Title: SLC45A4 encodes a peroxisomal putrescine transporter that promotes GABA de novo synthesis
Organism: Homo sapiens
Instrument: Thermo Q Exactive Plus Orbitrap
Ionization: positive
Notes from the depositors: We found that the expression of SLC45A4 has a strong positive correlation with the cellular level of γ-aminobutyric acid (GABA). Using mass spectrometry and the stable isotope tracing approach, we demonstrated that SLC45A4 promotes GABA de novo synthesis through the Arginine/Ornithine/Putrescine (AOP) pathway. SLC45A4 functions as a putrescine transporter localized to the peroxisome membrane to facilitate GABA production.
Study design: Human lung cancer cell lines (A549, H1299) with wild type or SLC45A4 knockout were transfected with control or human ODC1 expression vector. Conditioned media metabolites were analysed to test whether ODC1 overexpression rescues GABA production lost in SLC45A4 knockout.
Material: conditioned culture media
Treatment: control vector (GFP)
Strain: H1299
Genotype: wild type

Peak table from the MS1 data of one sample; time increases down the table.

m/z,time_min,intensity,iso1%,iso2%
153.139,0.10,1.7e5,-,-
141.139,0.13,2.3e5,-,-
169.170,0.14,1.9e5,-,-
73.077,0.14,1.3e5,-,-
186.197,0.15,4.8e4,-,-
137.108,0.16,5.2e4,-,-
140.126,0.18,2.9e5,-,-
165.139,0.20,7.9e4,-,-
194.165,0.21,5.0e4,-,-
185.165,0.23,2.2e5,-,-
184.181,0.23,1.2e5,-,-
156.150,0.23,5.2e4,-,-
155.118,0.24,1.5e5,-,-
174.160,0.24,8.9e4,-,-
183.149,0.24,1.8e5,-,-
187.181,0.24,5.7e4,-,-
208.181,0.24,5.6e4,-,-
180.150,0.25,7.6e4,-,-
130.098,0.26,4.9e4,-,-
223.192,0.27,2.1e5,-,-
196.164,0.32,7.6e4,-,-
126.103,0.38,1.2e5,-,-
201.976,0.46,6.7e4,-,-
84.056,0.50,4.9e4,-,-
399.178,0.50,4.9e4,-,-
264.144,0.55,4.7e4,-,-
578.906,0.57,1.8e5,-,-
555.909,0.57,1.5e5,-,-
538.881,0.58,4.6e4,-,-
535.884,0.65,1.5e5,-,-
576.911,0.65,1.4e5,-,-
588.959,0.65,7.9e4,-,-
597.913,0.66,2.4e5,21,-
614.939,0.66,2.4e5,19,-
214.988,0.66,1.2e5,-,-
619.883,0.66,5.5e4,-,-
256.014,0.66,5.3e4,-,-
573.936,0.67,9.5e4,-,-
595.935,0.68,6.9e4,-,-
570.940,0.68,6.5e4,-,-
197.176,0.74,5.9e4,-,-
301.213,0.75,5.2e4,-,-
141.102,0.81,4.4e4,-,-
239.089,0.91,5.7e4,-,-
597.913,0.96,1.6e5,-,-
553.914,0.96,5.3e4,-,-
588.959,0.96,5.2e4,-,-
99.092,1.12,4.5e4,-,-
169.127,1.12,4.4e4,-,-
508.320,1.15,7.5e4,-,-
473.318,1.15,4.8e4,-,-
478.860,1.15,4.4e4,-,-
391.285,1.15,2.6e5,24,-
490.345,1.15,6.8e4,-,-
474.292,1.15,4.7e4,-,-
256.264,1.15,4.4e4,-,-
428.301,1.16,6.2e4,-,-
444.380,1.16,5.4e4,-,-
225.029,1.16,7.3e4,-,-
341.317,1.17,6.8e4,-,-
402.234,1.17,4.4e4,-,-
545.351,1.18,1.2e5,-,-
595.915,1.18,5.9e4,-,-
492.324,1.18,2.4e5,30,-
768.538,1.18,9.2e4,67,-
487.298,1.18,8.8e4,-,-
502.317,1.18,8.6e4,-,-
422.347,1.18,8.4e4,-,-
350.327,1.18,7.8e4,-,-
441.333,1.18,6.9e4,-,-
577.913,1.18,6.3e4,-,-
458.348,1.18,6.0e4,-,-
384.348,1.18,5.7e4,-,-
405.261,1.19,1.8e5,-,-
394.316,1.19,1.8e5,-,-
570.940,1.19,1.7e5,-,-
619.882,1.19,1.7e5,-,-
350.290,1.19,1.5e5,-,-
598.915,1.19,1.4e5,-,-
438.343,1.19,1.4e5,-,-
250.119,1.19,1.2e5,-,-
361.234,1.19,1.2e5,-,-
394.353,1.19,1.1e5,-,-
397.306,1.19,1.1e5,-,-
482.369,1.19,1.0e5,-,-
438.379,1.19,1.0e5,-,-
540.891,1.19,9.6e4,-,-
478.861,1.19,8.2e4,-,-
378.321,1.19,6.9e4,-,-
567.942,1.19,6.8e4,-,-
573.912,1.19,6.5e4,-,-
811.052,1.19,6.3e4,-,-
685.436,1.19,6.2e4,-,-
766.525,1.19,6.0e4,108,-
744.510,1.19,6.0e4,-,-
788.537,1.19,5.9e4,88,-
466.374,1.19,5.4e4,-,-
227.201,1.19,5.3e4,-,-
495.869,1.19,4.7e4,-,-
512.896,1.19,4.7e4,-,-
449.349,1.20,1.4e5,-,-
460.270,1.20,1.4e5,33,-
383.279,1.20,1.2e5,-,-
449.288,1.20,1.1e5,-,-
482.406,1.20,9.4e4,-,-
614.448,1.20,9.0e4,-,-
526.396,1.20,8.6e4,-,-
428.337,1.20,7.8e4,-,-
546.401,1.20,7.0e4,-,-
526.432,1.20,6.5e4,-,-
536.886,1.20,6.3e4,-,-
593.938,1.20,6.2e4,-,-
802.554,1.20,5.8e4,-,-
468.390,1.20,5.7e4,-,-
596.938,1.20,5.4e4,-,-
427.304,1.20,5.3e4,-,-
414.321,1.20,5.0e4,-,-
336.311,1.20,4.8e4,-,-
570.422,1.20,7.7e4,-,-
832.562,1.20,6.0e4,-,-
140.068,1.20,4.8e4,-,-
438.197,1.20,4.5e4,-,-
493.312,1.21,7.9e4,-,-
590.427,1.21,5.3e4,-,-
452.395,1.21,4.4e4,-,-
407.302,1.21,1.2e5,-,-
433.242,1.22,1.9e5,-,-
326.378,1.22,1.8e5,-,-
437.194,1.22,1.7e5,-,-
658.474,1.22,1.0e5,-,-
502.374,1.22,6.6e4,-,-
140.046,1.22,4.8e4,-,-
240.152,1.22,4.6e4,-,-
380.337,1.22,6.6e4,-,-
810.551,1.22,6.4e4,-,-
424.364,1.22,5.9e4,-,-
355.246,1.22,5.3e4,-,-
742.496,1.23,5.5e4,-,-
293.196,1.23,4.7e4,-,-
840.568,1.23,1.9e5,47,-
790.553,1.23,5.7e4,-,-
786.522,1.23,5.5e4,-,-
403.101,1.23,4.9e4,-,-
474.291,1.23,4.6e4,-,-
193.108,1.23,4.4e4,-,-
576.911,1.24,2.9e5,-,-
451.314,1.24,1.4e5,53,-
612.941,1.24,1.2e5,-,-
702.500,1.24,9.1e4,-,-
884.595,1.24,8.5e4,-,-
468.317,1.24,7.0e4,-,-
746.527,1.24,7.0e4,-,-
593.938,1.24,5.9e4,-,-
429.302,1.24,5.1e4,-,-
154.005,1.24,4.7e4,-,-
256.024,1.24,4.7e4,-,-
368.425,1.24,4.7e4,-,-
595.935,1.24,2.8e5,-,-
573.936,1.24,2.2e5,-,-
588.959,1.24,2.1e5,-,-
228.196,1.24,1.3e5,-,-
557.916,1.24,1.1e5,-,-
550.915,1.24,9.5e4,-,-
473.329,1.24,8.1e4,-,-
316.321,1.24,7.6e4,-,-
495.869,1.24,5.7e4,-,-
138.066,1.24,5.5e4,-,-
490.330,1.24,5.4e4,-,-
668.823,1.24,4.8e4,-,-
512.895,1.24,4.7e4,-,-
312.165,1.25,4.7e4,-,-
120.056,1.25,4.6e4,-,-
284.331,1.26,5.2e4,-,-
184.133,1.27,4.6e4,-,-
214.180,1.28,4.6e4,-,-
264.145,1.28,4.5e4,-,-
202.180,1.28,4.4e4,-,-
645.430,1.29,6.5e4,-,-
153.103,1.29,4.8e4,-,-
345.232,1.29,4.5e4,-,-
536.886,1.29,5.5e4,-,-
751.125,1.29,5.4e4,-,-
648.463,1.29,5.4e4,-,-
567.942,1.29,4.5e4,-,-
760.585,1.30,9.9e4,48,-
689.456,1.30,7.9e4,-,-
595.914,1.30,6.1e4,-,-
495.868,1.30,5.1e4,-,-
478.861,1.31,7.5e4,-,-
587.388,1.31,9.5e4,-,-
755.495,1.31,8.0e4,72,-
711.469,1.31,7.9e4,93,-
339.337,1.31,6.6e4,-,-
777.509,1.31,5.3e4,-,-
675.440,1.32,2.2e5,73,-
697.454,1.32,2.1e5,83,-
631.414,1.32,1.8e5,64,-
667.443,1.32,8.4e4,-,-
733.483,1.32,6.9e4,87,-
689.958,1.32,5.7e4,-,-
653.428,1.32,1.9e5,68,-
719.467,1.32,1.9e5,70,-
609.401,1.32,1.2e5,79,-
304.286,1.32,6.3e4,-,-
741.479,1.33,1.6e5,82,-
244.264,1.33,7.9e4,-,-
587.889,1.33,5.2e4,-,-
369.224,1.33,5.0e4,-,-
830.033,1.33,4.7e4,-,-
763.492,1.33,1.3e5,77,-
785.506,1.33,1.2e5,66,-
808.021,1.34,6.6e4,-,-
230.248,1.34,5.6e4,-,-
703.575,1.34,4.7e4,-,-
273.167,1.35,1.2e5,-,-
544.340,1.35,5.4e4,-,-
209.173,1.35,5.2e4,-,-
829.531,1.35,4.7e4,-,-
496.340,1.36,2.1e5,29,-
524.372,1.36,2.0e5,23,-
522.356,1.36,1.1e5,-,-
415.278,1.36,5.7e4,-,-
459.304,1.36,5.2e4,-,-
636.417,1.36,5.1e4,-,-
738.448,1.36,1.1e5,-,-
807.519,1.36,9.8e4,-,-
782.475,1.36,5.6e4,-,-
592.390,1.36,5.1e4,-,-
481.317,1.36,4.7e4,-,-
512.986,1.37,4.6e4,-,-
205.147,1.37,6.2e4,-,-
146.019,1.37,5.2e4,-,-
527.661,1.38,6.6e4,-,-
437.291,1.38,6.5e4,-,-
650.396,1.39,2.8e5,-,-
672.409,1.39,2.3e5,74,-
694.422,1.39,1.8e5,45,-
716.435,1.39,1.4e5,86,-
372.223,1.39,1.3e5,-,-
312.165,1.39,5.2e4,-,-
738.951,1.39,8.3e4,57,-
760.461,1.39,7.8e4,-,-
628.885,1.40,1.9e5,-,-
105.043,1.40,1.3e5,-,-
194.041,1.40,8.8e4,-,-
241.973,1.40,5.1e4,-,-
177.038,1.40,4.9e4,-,-
548.364,1.40,4.7e4,-,-
650.898,1.40,1.7e5,-,-
223.009,1.40,5.4e4,-,-
241.061,1.40,5.4e4,-,-
226.073,1.40,5.3e4,-,-
460.312,1.40,5.2e4,-,-
155.118,1.41,7.7e4,-,-
208.075,1.41,5.8e4,-,-
298.186,1.41,5.5e4,-,-
183.010,1.41,5.1e4,-,-
185.021,1.41,2.1e5,-,-
210.019,1.41,1.2e5,-,-
183.149,1.41,6.1e4,-,-
78.119,1.41,5.5e4,-,-
171.113,1.41,4.5e4,-,-
133.983,1.42,1.7e5,-,-
242.053,1.42,1.6e5,-,-
219.110,1.42,1.4e5,-,-
694.924,1.42,1.3e5,-,-
673.412,1.42,6.8e4,-,-
305.157,1.42,5.1e4,-,-
504.301,1.42,4.6e4,-,-
395.239,1.42,4.5e4,-,-
262.982,1.42,1.9e5,-,-
183.062,1.42,1.8e5,-,-
206.028,1.42,1.5e5,-,-
128.954,1.42,1.3e5,-,-
245.100,1.42,1.0e5,-,-
183.025,1.42,7.3e4,-,-
117.091,1.42,4.7e4,-,-
179.995,1.42,4.6e4,-,-
186.996,1.42,4.5e4,-,-
265.177,1.43,2.3e5,-,-
112.113,1.43,1.8e5,-,-
231.084,1.43,1.6e5,-,-
153.206,1.43,1.5e5,-,-
166.055,1.43,1.3e5,-,-
172.058,1.43,6.1e4,-,-
160.181,1.43,5.5e4,-,-
443.273,1.43,4.9e4,-,-
237.144,1.43,4.5e4,-,-
562.344,1.44,2.9e5,60,-
180.979,1.44,2.5e5,-,-
314.181,1.44,2.2e5,-,-
328.197,1.44,1.9e5,-,-
261.131,1.44,1.4e5,-,-
651.400,1.44,9.8e4,-,-
247.004,1.44,9.8e4,-,-
256.024,1.44,9.7e4,-,-
607.373,1.44,8.3e4,-,-
147.162,1.44,8.0e4,-,-
446.260,1.44,7.1e4,-,-
201.997,1.44,6.9e4,-,-
421.260,1.44,5.9e4,-,-
253.175,1.44,5.3e4,-,-
289.126,1.44,4.8e4,-,-
338.968,1.44,4.6e4,-,-
218.023,1.44,4.4e4,-,-
139.050,1.44,1.6e5,-,-
275.110,1.44,1.4e5,-,-
250.995,1.44,1.0e5,-,-
229.013,1.44,7.5e4,-,-
339.018,1.44,6.5e4,-,-
495.314,1.44,6.0e4,-,-
300.646,1.44,5.8e4,-,-
323.040,1.44,5.4e4,-,-
209.139,1.44,5.2e4,-,-
199.039,1.45,2.7e5,-,-
540.331,1.45,2.5e5,50,-
518.318,1.45,2.1e5,56,-
106.087,1.45,1.6e5,-,-
158.013,1.45,1.2e5,-,-
223.058,1.45,1.2e5,-,-
154.005,1.45,9.7e4,-,-
98.975,1.45,8.1e4,-,-
692.407,1.45,7.0e4,-,-
323.197,1.45,5.5e4,-,-
569.333,1.45,5.4e4,-,-
517.328,1.45,5.2e4,-,-
93.022,1.45,5.0e4,-,-
490.286,1.45,4.9e4,-,-
141.066,1.45,4.6e4,-,-
496.304,1.45,1.8e5,49,-
358.207,1.45,1.5e5,-,-
124.024,1.45,1.3e5,-,-
430.265,1.45,8.8e4,-,-
297.991,1.45,8.6e4,-,-
253.128,1.45,8.2e4,-,-
652.412,1.45,6.4e4,-,-
214.998,1.45,5.4e4,-,-
202.056,1.45,5.4e4,-,-
186.043,1.45,5.1e4,-,-
130.061,1.45,5.0e4,-,-
141.102,1.45,4.5e4,-,-
474.291,1.46,1.6e5,-,-
218.034,1.46,1.4e5,-,-
157.170,1.46,1.1e5,-,-
416.249,1.46,1.1e5,-,-
429.275,1.46,7.3e4,-,-
473.301,1.46,6.5e4,-,-
282.155,1.46,6.4e4,-,-
202.180,1.46,6.1e4,-,-
252.171,1.46,4.9e4,-,-
305.146,1.46,4.6e4,-,-
126.066,1.46,4.6e4,-,-
187.058,1.46,4.5e4,-,-
432.281,1.46,2.1e5,-,-
280.954,1.46,1.6e5,-,-
260.044,1.46,1.3e5,-,-
402.234,1.46,1.1e5,-,-
135.176,1.46,8.9e4,-,-
452.278,1.46,8.6e4,-,-
451.289,1.46,8.4e4,-,-
335.182,1.46,7.7e4,-,-
604.354,1.46,7.1e4,-,-
319.137,1.46,6.9e4,-,-
152.071,1.46,6.7e4,-,-
648.380,1.46,6.6e4,-,-
279.920,1.46,6.2e4,-,-
476.307,1.47,1.7e5,-,-
520.334,1.47,1.3e5,-,-
345.232,1.47,7.5e4,-,-
226.165,1.47,6.2e4,-,-
270.040,1.47,5.9e4,-,-
240.152,1.47,5.9e4,-,-
158.996,1.47,5.8e4,-,-
516.302,1.47,5.7e4,-,-
194.147,1.47,5.4e4,-,-
318.264,1.47,5.3e4,-,-
146.081,1.47,5.0e4,-,-
121.040,1.47,4.9e4,-,-
197.122,1.47,4.8e4,-,-
564.360,1.48,1.1e5,-,-
608.386,1.48,1.0e5,-,-
309.218,1.48,6.6e4,-,-
226.144,1.48,6.1e4,-,-
389.258,1.48,5.9e4,-,-
178.994,1.48,5.0e4,-,-
270.155,1.48,2.0e5,-,-
158.165,1.48,1.1e5,-,-
234.170,1.48,7.4e4,-,-
560.328,1.48,6.7e4,-,-
115.062,1.48,6.4e4,-,-
76.076,1.48,5.4e4,-,-
188.128,1.48,5.3e4,-,-
209.103,1.49,1.4e5,-,-
474.793,1.49,7.1e4,-,-
117.139,1.49,5.9e4,-,-
138.055,1.49,5.8e4,-,-
407.262,1.49,5.4e4,-,-
291.972,1.49,5.2e4,-,-
100.087,1.49,9.6e4,-,-
145.097,1.49,7.7e4,-,-
